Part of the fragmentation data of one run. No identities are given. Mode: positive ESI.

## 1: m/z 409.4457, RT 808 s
121.1106,21.0% 239.1752,29.2% 249.0866,28.7% 255.1104,45.3% 256.1548,45.1% 265.1227,46.2% 266.1493,23.5% 267.1225,42.6% 268.1580,42.4% 269.1727,36.0% 283.1063,80.7% 284.1371,45.4% 285.2023,38.4% 296.2321,18.2% 321.1308,23.1% 350.2380,21.8% 363.2017,26.6% 365.2721,17.4% 366.2613,52.2% 390.2631,18.2% 391.2883,100.0% 392.2705,37.1%

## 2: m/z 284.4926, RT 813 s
100.0686,9.4% 102.1068,37.6% 116.1065,33.3% 130.0691,6.1% 137.1237,8.9% 151.1529,6.5% 153.0715,6.6% 157.0809,8.9% 158.1765,7.8% 165.0891,5.6% 177.1353,6.5% 199.1161,9.0% 200.0919,6.3% 209.2070,5.9% 213.1095,9.9% 214.1999,15.1% 228.2216,10.1% 247.1872,44.7% 248.1813,10.0% 265.2282,100.0% 266.1800,9.4% 267.1775,8.2%

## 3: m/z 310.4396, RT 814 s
107.0978,4.8% 109.1401,6.5% 114.0631,4.9% 121.0474,4.7% 123.0571,8.4% 128.1317,5.6% 135.1135,9.7% 149.1047,15.9% 163.0950,16.2% 177.1035,5.3% 179.0778,7.0% 184.1406,4.9% 198.2260,5.2% 205.1325,6.4% 212.2091,9.4% 219.1610,6.0% 226.1823,6.3% 240.1291,5.1% 275.2746,90.0% 276.2267,20.0% 293.2585,100.0% 294.2756,22.4%

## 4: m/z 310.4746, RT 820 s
107.0872,5.0% 111.1313,8.8% 114.0816,4.3% 121.1089,6.8% 123.1092,6.2% 125.1365,7.0% 135.1220,15.5% 142.1131,4.8% 149.0836,12.1% 163.1285,8.9% 170.1670,5.2% 177.1830,9.7% 181.1640,4.8% 191.2167,8.8% 198.1512,4.7% 219.1308,6.5% 226.1638,5.7% 240.2307,6.0% 275.2599,100.0% 276.2378,15.6% 293.2459,86.2% 294.2368,16.6%

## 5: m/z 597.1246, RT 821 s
193.0724,27.3% 242.8986,16.1% 245.2241,68.2% 263.1450,60.0% 281.1237,19.9% 299.9516,16.4% 449.2705,18.5% 484.2857,21.7% 529.1762,16.7% 535.2281,22.1% 559.4028,32.1% 560.2384,30.0% 561.4098,25.0% 562.3240,24.2% 575.1398,19.2% 577.3824,100.0% 578.2781,29.3% 578.4805,29.8% 579.3340,40.4% 580.4337,42.9% 586.7474,28.1% 587.2959,51.1%

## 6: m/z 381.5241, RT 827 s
140.9277,26.2% 147.1122,31.0% 158.2059,30.0% 160.0218,36.3% 161.9907,44.6% 171.1471,25.8% 183.0840,49.0% 201.0532,38.7% 243.0843,50.8% 255.1557,53.0% 281.0573,25.2% 283.2053,50.6% 295.1674,39.0% 297.2534,88.7% 312.6780,100.0% 320.2997,51.3% 353.3602,28.4% 354.3030,46.4% 361.2131,74.0% 362.1692,62.4% 363.3045,75.5% 366.9587,25.2%

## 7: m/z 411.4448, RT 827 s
159.0318,4.3% 173.0750,6.3% 185.1471,4.3% 191.0851,7.3% 227.0903,8.5% 229.1397,10.6% 239.1502,4.4% 241.1140,9.0% 251.1163,4.8% 267.1449,7.0% 269.1327,22.9% 271.1262,6.5% 285.1825,11.5% 287.1574,9.7% 309.2125,7.1% 323.1593,4.6% 341.2460,11.2% 353.2264,100.0% 354.2385,30.7% 391.1703,5.3% 393.2754,24.9% 394.3308,6.0%

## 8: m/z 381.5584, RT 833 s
135.0936,28.4% 161.0945,16.7% 171.1427,20.1% 213.2062,19.6% 224.1587,17.2% 225.9904,26.0% 227.0532,18.9% 229.0845,20.5% 237.1465,19.3% 251.0229,29.2% 266.1567,21.5% 269.2405,25.3% 292.0532,23.6% 296.1092,31.1% 334.0881,25.0% 336.1472,21.9% 339.1287,28.5% 340.2719,18.2% 362.1840,54.9% 363.1684,100.0% 364.2646,29.8% 365.1914,17.7%

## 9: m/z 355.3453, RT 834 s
149.1132,23.2% 159.0921,22.7% 161.1494,32.9% 163.1295,22.8% 173.1067,34.4% 175.1358,22.9% 185.1649,28.5% 187.1295,35.1% 213.1055,41.2% 215.1587,30.7% 217.1245,23.0% 227.1517,42.5% 229.1685,37.9% 231.0505,51.1% 255.1757,48.9% 259.1394,29.2% 269.2115,58.4% 270.1780,31.2% 295.2047,37.5% 309.1988,100.0% 319.2457,49.1% 337.2075,85.4%

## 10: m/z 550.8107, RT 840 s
282.2523,6.6% 294.2530,100.0% 295.2795,17.8% 300.2810,16.8% 301.2293,2.7% 532.5177,6.1% 533.6463,2.1%

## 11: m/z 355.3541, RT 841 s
131.0998,33.4% 133.0518,35.5% 165.0979,35.6% 173.0368,50.8% 185.1480,49.2% 189.0529,34.8% 213.1296,57.6% 215.1172,45.8% 227.1655,62.6% 231.0094,44.0% 241.1456,45.9% 255.1450,89.1% 256.1264,46.7% 259.1299,50.2% 269.0617,41.1% 271.1624,46.3% 299.0992,44.1% 300.1719,33.3% 307.2405,43.6% 309.2583,100.0% 319.2253,48.0% 337.1822,89.6%

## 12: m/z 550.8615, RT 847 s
280.1611,3.2% 282.3099,8.4% 294.2850,100.0% 295.2676,21.9% 296.2646,45.3% 297.3055,12.2% 298.2631,16.2% 299.2863,3.8% 300.1621,18.7% 300.3734,3.4% 301.2414,2.8% 319.1732,3.5% 451.0860,3.3% 485.0795,3.3% 503.3421,2.8% 506.2813,4.5% 527.3229,2.8% 532.4163,9.3% 532.6346,4.5% 533.2959,4.5% 534.3942,5.7% 540.3864,2.9%

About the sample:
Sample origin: Fungi
Mass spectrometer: amaZon X
Preparation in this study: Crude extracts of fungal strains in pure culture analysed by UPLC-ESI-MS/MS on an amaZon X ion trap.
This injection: method: UPLC-ESI-MS/MS, amaZon X; material: crude extract of pure fungal culture; setting: root endosphere isolate
Dataset: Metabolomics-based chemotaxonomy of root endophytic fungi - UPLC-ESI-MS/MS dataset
